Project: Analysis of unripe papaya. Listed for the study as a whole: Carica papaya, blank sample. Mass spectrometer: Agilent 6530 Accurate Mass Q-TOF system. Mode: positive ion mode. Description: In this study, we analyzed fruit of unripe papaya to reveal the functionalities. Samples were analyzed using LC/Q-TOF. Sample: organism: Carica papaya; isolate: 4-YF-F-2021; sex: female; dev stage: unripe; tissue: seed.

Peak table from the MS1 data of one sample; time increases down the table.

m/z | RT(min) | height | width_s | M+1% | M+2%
337.215 | 30.77 | 1.5e3 | 5 | - | -
528.406 | 30.77 | 1.5e3 | 29 | - | -
379.303 | 30.82 | 1.3e3 | 7 | - | -
449.325 | 30.82 | 1.2e3 | 8 | - | -
59.053 | 30.82 | 1.2e3 | 2 | - | -
279.229 | 30.86 | 2.1e3 | 6 | 26 | -
358.117 | 30.86 | 1.9e3 | 5 | - | -
270.166 | 30.89 | 1.4e3 | 3 | - | -
258.240 | 30.90 | 1.5e3 | 14 | - | -
484.380 | 30.92 | 1.6e3 | 15 | - | -
130.049 | 30.92 | 1.3e3 | 4 | - | -
427.312 | 30.92 | 1.2e3 | 3 | - | -
335.276 | 30.93 | 3.4e3 | 7 | - | -
419.312 | 30.96 | 2.0e3 | 26 | - | -
172.100 | 30.96 | 1.2e3 | 2 | - | -
117.091 | 30.97 | 1.3e3 | 16 | - | -
309.278 | 30.98 | 1.5e3 | 8 | - | -
372.343 | 30.99 | 2.8e3 | 3 | - | -
207.166 | 31.01 | 1.2e3 | 10 | - | -
264.250 | 31.02 | 2.2e3 | 6 | 26 | -
454.369 | 31.04 | 1.2e3 | 10 | - | -
107.070 | 31.04 | 1.6e3 | 12 | - | -
405.296 | 31.04 | 1.4e3 | 9 | - | -
270.167 | 31.05 | 1.3e3 | 4 | - | -
193.153 | 31.08 | 1.3e3 | 3 | - | -
410.344 | 31.08 | 1.1e3 | 3 | - | -
59.054 | 31.08 | 1.4e3 | 13 | - | -
172.099 | 31.11 | 1.4e3 | 3 | - | -
410.344 | 31.13 | 1.3e3 | 14 | - | -
435.292 | 31.13 | 3.4e3 | 6 | - | -
270.171 | 31.14 | 1.3e3 | 2 | - | -
352.306 | 31.15 | 1.3e3 | 6 | - | -
449.325 | 31.15 | 1.2e3 | 20 | - | -
257.188 | 31.15 | 1.2e3 | 4 | - | -
473.247 | 31.15 | 1.1e3 | 6 | - | -
466.333 | 31.16 | 3.1e3 | 5 | - | -
172.095 | 31.16 | 1.6e3 | 7 | - | -
155.069 | 31.16 | 1.1e3 | 6 | - | -
457.274 | 31.16 | 2.1e3 | 5 | - | -
455.328 | 31.16 | 1.3e3 | 7 | - | -
207.169 | 31.16 | 1.2e3 | 5 | - | -
317.195 | 31.17 | 1.7e3 | 4 | - | -
157.083 | 31.17 | 1.4e3 | 4 | - | -
89.059 | 31.17 | 1.2e3 | 8 | - | -
270.168 | 31.18 | 1.2e3 | 8 | - | -
484.379 | 31.18 | 1.2e3 | 5 | - | -
493.346 | 31.18 | 2.5e3 | 6 | - | -
493.350 | 31.20 | 1.6e3 | 4 | - | -
172.098 | 31.20 | 1.1e3 | 3 | - | -
405.298 | 31.21 | 1.4e3 | 13 | - | -
285.332 | 31.22 | 2.1e3 | 8 | - | -
235.168 | 31.22 | 2.9e3 | 5 | 25 | -
277.214 | 31.23 | 1.5e3 | 7 | - | -
419.313 | 31.25 | 1.8e3 | 7 | - | -
440.353 | 31.26 | 1.4e3 | 13 | - | -
249.183 | 31.26 | 2.6e3 | 6 | - | -
130.050 | 31.28 | 1.3e3 | 6 | - | -
240.131 | 31.28 | 1.2e3 | 17 | - | -
270.171 | 31.30 | 1.3e3 | 9 | - | -
312.167 | 31.30 | 1.2e3 | 6 | - | -
279.159 | 31.31 | 1.2e3 | 11 | - | -
172.095 | 31.31 | 1.5e3 | 2 | - | -
149.022 | 31.34 | 1.2e3 | 10 | - | -
396.329 | 31.36 | 1.4e3 | 17 | - | -
172.095 | 31.36 | 1.2e3 | 1 | - | -
118.086 | 31.37 | 1.3e3 | 2 | - | -
270.166 | 31.38 | 1.6e3 | 4 | - | -
228.194 | 31.39 | 2.3e3 | 38 | - | -
172.096 | 31.43 | 1.7e3 | 6 | - | -
366.318 | 31.43 | 1.2e3 | 21 | - | -
270.170 | 31.46 | 1.4e3 | 7 | - | -
330.261 | 31.46 | 1.3e3 | 7 | - | -
59.055 | 31.49 | 1.4e3 | 19 | - | -
327.074 | 31.51 | 1.2e3 | 2 | - | -
277.215 | 31.52 | 1.3e3 | 3 | - | -
228.192 | 31.53 | 2.0e3 | 4 | - | -
399.250 | 31.53 | 1.8e3 | 7 | - | -
270.169 | 31.53 | 1.5e3 | 16 | - | -
193.144 | 31.56 | 1.3e3 | 4 | - | -
149.022 | 31.57 | 1.5e3 | 3 | - | -
172.096 | 31.57 | 1.7e3 | 10 | - | -
391.281 | 31.59 | 1.3e3 | 32 | - | -
358.364 | 31.60 | 1.5e3 | 6 | - | -
304.297 | 31.61 | 1.2e3 | 18 | - | -
448.335 | 31.63 | 1.2e3 | 3 | - | -
427.310 | 31.64 | 1.3e3 | 6 | - | -
261.239 | 31.66 | 2.3e3 | 21 | - | -
449.333 | 31.66 | 1.3e3 | 2 | - | -
228.194 | 31.68 | 2.2e3 | 21 | - | -
59.053 | 31.68 | 1.2e3 | 5 | - | -
279.157 | 31.70 | 1.4e3 | 24 | - | -
240.130 | 31.70 | 1.2e3 | 8 | - | -
59.055 | 31.71 | 1.3e3 | 6 | - | -
296.232 | 31.72 | 1.3e3 | 4 | - | -
261.109 | 31.72 | 3.2e3 | 2 | - | -
440.375 | 31.72 | 1.1e3 | 1 | - | -
230.245 | 31.73 | 1.3e3 | 2 | - | -
149.025 | 31.74 | 1.4e3 | 3 | - | -
112.085 | 31.74 | 1.2e3 | 4 | - | -
330.262 | 31.75 | 3.1e3 | 21 | - | -
279.155 | 31.76 | 1.5e3 | 2 | - | -
391.281 | 31.76 | 1.4e3 | 10 | - | -
172.099 | 31.76 | 1.4e3 | 3 | - | -
237.109 | 31.77 | 1.2e3 | 6 | - | -
151.034 | 31.80 | 1.4e3 | 8 | - | -
149.023 | 31.80 | 1.2e3 | 2 | - | -
556.436 | 31.87 | 1.4e3 | 11 | - | -
228.196 | 31.89 | 1.9e3 | 3 | - | -
405.299 | 31.93 | 1.3e3 | 8 | - | -
391.284 | 31.93 | 1.2e3 | 5 | - | -
59.056 | 31.95 | 1.3e3 | 7 | - | -
149.023 | 31.95 | 1.2e3 | 7 | - | -
270.169 | 31.95 | 1.5e3 | 16 | - | -
230.245 | 31.95 | 1.3e3 | 19 | - | -
129.056 | 31.96 | 1.4e3 | 2 | - | -
207.168 | 31.97 | 1.6e3 | 7 | - | -
172.099 | 31.97 | 1.3e3 | 3 | - | -
149.024 | 31.97 | 1.3e3 | 3 | - | -
276.214 | 31.98 | 1.3e3 | 5 | - | -
290.229 | 31.99 | 1.7e3 | 6 | - | -
281.173 | 31.99 | 1.3e3 | 2 | - | -
199.165 | 31.99 | 1.2e3 | 2 | - | -
185.116 | 32.00 | 1.9e3 | 6 | - | -
59.059 | 32.00 | 1.6e3 | 2 | - | -
129.054 | 32.00 | 1.5e3 | 3 | - | -
279.158 | 32.01 | 1.9e3 | 20 | - | -
281.169 | 32.01 | 1.4e3 | 3 | - | -
427.313 | 32.01 | 1.3e3 | 10 | - | -
353.209 | 32.01 | 2.2e3 | 5 | 27 | -
151.035 | 32.01 | 1.2e3 | 15 | - | -
416.276 | 32.04 | 1.3e3 | 5 | - | -
421.155 | 32.06 | 1.1e3 | 3 | - | -
207.032 | 32.07 | 1.2e3 | 5 | - | -
223.063 | 32.08 | 3.4e3 | 6 | 25 | -
411.090 | 32.08 | 2.0e3 | 6 | - | -
281.049 | 32.08 | 1.7e3 | 6 | 31 | -
327.380 | 32.08 | 1.7e3 | 6 | - | -
374.096 | 32.08 | 1.5e3 | 5 | - | -
421.149 | 32.08 | 1.3e3 | 1 | - | -
223.062 | 32.09 | 3.3e3 | 6 | 26 | -
375.193 | 32.09 | 1.7e3 | 2 | - | -
391.107 | 32.09 | 2.6e3 | 6 | 34 | -
427.065 | 32.09 | 1.4e3 | 5 | - | -
167.054 | 32.10 | 2.1e3 | 5 | - | -
361.182 | 32.10 | 1.4e3 | 6 | - | -
420.151 | 32.10 | 3.3e3 | 6 | 41 | 30
381.108 | 32.10 | 1.4e3 | 6 | - | -
355.069 | 32.11 | 1.6e3 | 6 | - | -
59.058 | 32.11 | 1.4e3 | 8 | - | -
401.204 | 32.11 | 1.5e3 | 4 | - | -
373.099 | 32.12 | 3.2e3 | 2 | - | -
273.184 | 32.12 | 1.3e3 | 5 | - | -
240.132 | 32.12 | 1.3e3 | 15 | - | -
449.327 | 32.13 | 1.3e3 | 4 | - | -
193.144 | 32.13 | 1.2e3 | 2 | - | -
205.141 | 32.14 | 1.4e3 | 9 | - | -
149.028 | 32.15 | 1.5e3 | 2 | - | -
228.197 | 32.18 | 2.2e3 | 5 | - | -
171.147 | 32.19 | 2.4e3 | 160 | - | -
59.053 | 32.19 | 1.5e3 | 1 | - | -
205.086 | 32.20 | 1.3e3 | 3 | - | -
205.143 | 32.20 | 1.3e3 | 5 | - | -
172.100 | 32.21 | 1.6e3 | 2 | - | -
529.382 | 32.21 | 1.4e3 | 7 | - | -
391.281 | 32.21 | 1.7e3 | 17 | - | -
207.163 | 32.22 | 1.2e3 | 4 | - | -
59.057 | 32.24 | 1.5e3 | 4 | - | -
270.169 | 32.25 | 1.6e3 | 26 | - | -
230.248 | 32.28 | 1.4e3 | 2 | - | -
383.203 | 32.29 | 1.5e3 | 7 | - | -
130.050 | 32.30 | 1.6e3 | 14 | - | -
130.158 | 32.30 | 1.6e3 | 17 | - | -
378.247 | 32.30 | 1.4e3 | 4 | - | -
471.340 | 32.30 | 1.1e3 | 6 | 43 | -
392.266 | 32.30 | 1.9e3 | 6 | - | -
361.219 | 32.31 | 3.0e3 | 6 | - | -
507.361 | 32.32 | 1.4e3 | 2 | - | -
240.132 | 32.32 | 1.3e3 | 4 | - | -
172.096 | 32.32 | 1.9e3 | 20 | - | -
507.368 | 32.32 | 1.3e3 | 6 | - | -
452.319 | 32.33 | 2.6e3 | 40 | - | -
228.196 | 32.35 | 2.3e3 | 4 | - | -
59.055 | 32.35 | 1.3e3 | 9 | - | -
89.059 | 32.35 | 1.3e3 | 5 | - | -
279.225 | 32.36 | 1.2e3 | 4 | - | -
507.362 | 32.37 | 1.3e3 | 2 | - | -
240.129 | 32.39 | 1.3e3 | 2 | - | -
468.385 | 32.40 | 1.5e3 | 28 | - | -
193.143 | 32.40 | 1.3e3 | 22 | - | -
205.139 | 32.41 | 1.2e3 | 7 | - | -
172.096 | 32.43 | 2.0e3 | 6 | - | -
485.359 | 32.43 | 1.6e3 | 8 | - | -
59.056 | 32.43 | 1.4e3 | 2 | - | -
424.360 | 32.45 | 1.5e3 | 6 | - | -
230.244 | 32.47 | 1.2e3 | 6 | - | -
343.151 | 32.48 | 1.3e3 | 5 | - | -
229.232 | 32.48 | 2.5e3 | 5 | - | -
230.245 | 32.52 | 1.3e3 | 19 | - | -
112.086 | 32.52 | 1.2e3 | 3 | - | -
274.188 | 32.53 | 2.3e3 | 6 | - | -
